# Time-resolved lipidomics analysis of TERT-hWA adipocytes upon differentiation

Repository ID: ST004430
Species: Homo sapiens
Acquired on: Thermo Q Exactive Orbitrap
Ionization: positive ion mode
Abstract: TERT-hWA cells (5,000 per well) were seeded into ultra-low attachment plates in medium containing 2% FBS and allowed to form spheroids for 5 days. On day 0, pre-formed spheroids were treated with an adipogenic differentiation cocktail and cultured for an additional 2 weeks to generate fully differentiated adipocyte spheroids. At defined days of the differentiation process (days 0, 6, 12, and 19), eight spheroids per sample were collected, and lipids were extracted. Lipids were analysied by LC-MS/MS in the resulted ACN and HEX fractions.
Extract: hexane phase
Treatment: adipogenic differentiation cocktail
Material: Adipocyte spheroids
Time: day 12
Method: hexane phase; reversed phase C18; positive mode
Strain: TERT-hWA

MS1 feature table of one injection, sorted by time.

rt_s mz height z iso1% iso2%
150 305.2516 3.6e4 - - -
150 376.3424 2.0e4 - - -
150 499.3140 1.8e4 - - -
150 378.8387 1.7e4 - - -
150 394.2589 1.6e4 - - -
153 319.2844 3.1e5 1 18 -
153 308.2221 1.5e5 - - -
153 334.2951 6.6e4 - - -
153 311.2211 5.8e4 - - -
153 306.2640 5.7e4 - - -
153 265.1803 5.0e4 - - -
153 341.2664 4.6e4 - - -
153 291.2317 4.4e4 - - -
153 733.5502 3.4e4 - - -
153 348.2745 2.8e4 - - -
153 442.3370 2.6e4 - - -
153 271.1538 2.4e4 - - -
153 310.8511 2.2e4 - - -
153 350.3057 2.0e4 - - -
153 340.2121 1.9e4 - - -
153 434.8527 1.8e4 - - -
153 410.7827 1.8e4 - - -
153 274.1649 1.7e4 - - -
156 496.3848 2.1e5 1 28 -
156 375.2506 7.4e4 - - -
156 289.2375 7.3e4 - - -
156 362.8533 4.8e4 - - -
156 353.2685 4.6e4 - - -
159 354.3004 2.4e5 1 21 -
159 360.2298 2.0e5 - - -
159 326.2691 1.8e5 1 21 -
159 331.2243 1.6e5 1 14 -
159 688.5211 9.4e4 - - -
159 352.2484 5.0e4 - - -
159 560.4162 3.3e4 - - -
159 285.2426 2.9e4 - - -
159 570.4233 2.5e4 - - -
159 408.7810 2.4e4 - - -
159 335.2792 2.3e4 - - -
161 644.4951 1.5e5 1 36 -
